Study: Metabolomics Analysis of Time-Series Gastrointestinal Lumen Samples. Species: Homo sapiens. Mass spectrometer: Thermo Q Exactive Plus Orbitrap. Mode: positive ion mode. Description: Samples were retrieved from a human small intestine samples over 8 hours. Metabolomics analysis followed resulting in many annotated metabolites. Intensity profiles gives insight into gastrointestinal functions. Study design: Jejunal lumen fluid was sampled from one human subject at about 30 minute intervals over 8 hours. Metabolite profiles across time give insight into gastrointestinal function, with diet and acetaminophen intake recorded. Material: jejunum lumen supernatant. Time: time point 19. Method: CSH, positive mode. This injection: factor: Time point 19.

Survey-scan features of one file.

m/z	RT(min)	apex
441.3357	4.47	2.2e5
346.8822	4.47	1.6e5
180.1026	4.47	1.2e5
198.1346	4.47	9.4e4
214.9579	4.49	1.7e5
398.8991	4.49	1.6e5
485.3047	4.49	8.8e4
304.1802	4.49	8.5e4
200.9529	4.49	8.3e4
602.8619	4.50	1.2e5
445.1217	4.50	1.1e5
196.1196	4.50	1.0e5
462.1484	4.51	5.2e5
430.2453	4.51	2.3e5
213.2286	4.51	1.9e5
214.0713	4.51	2.6e5
524.8457	4.51	1.3e5
356.9108	4.52	3.2e5
424.8983	4.52	2.2e5
198.1966	4.52	1.3e5
412.8550	4.52	8.9e4
164.9308	4.53	1.0e5
243.2442	4.53	9.4e4
195.1865	4.53	8.6e4
570.5493	4.54	1.5e5
198.2384	4.54	8.6e4
847.6066	4.55	9.4e4
488.8744	4.57	2.0e5
381.2999	4.57	9.0e4
140.9980	4.57	9.0e4
449.1559	4.57	8.8e4
214.0714	4.58	3.0e5
534.8746	4.58	1.8e5
531.4100	4.60	4.4e5
196.1807	4.60	1.7e5
576.4682	4.60	1.7e5
618.5150	4.60	1.5e5
158.0353	4.60	1.2e5
546.8332	4.60	8.5e4
569.3654	4.60	8.1e4
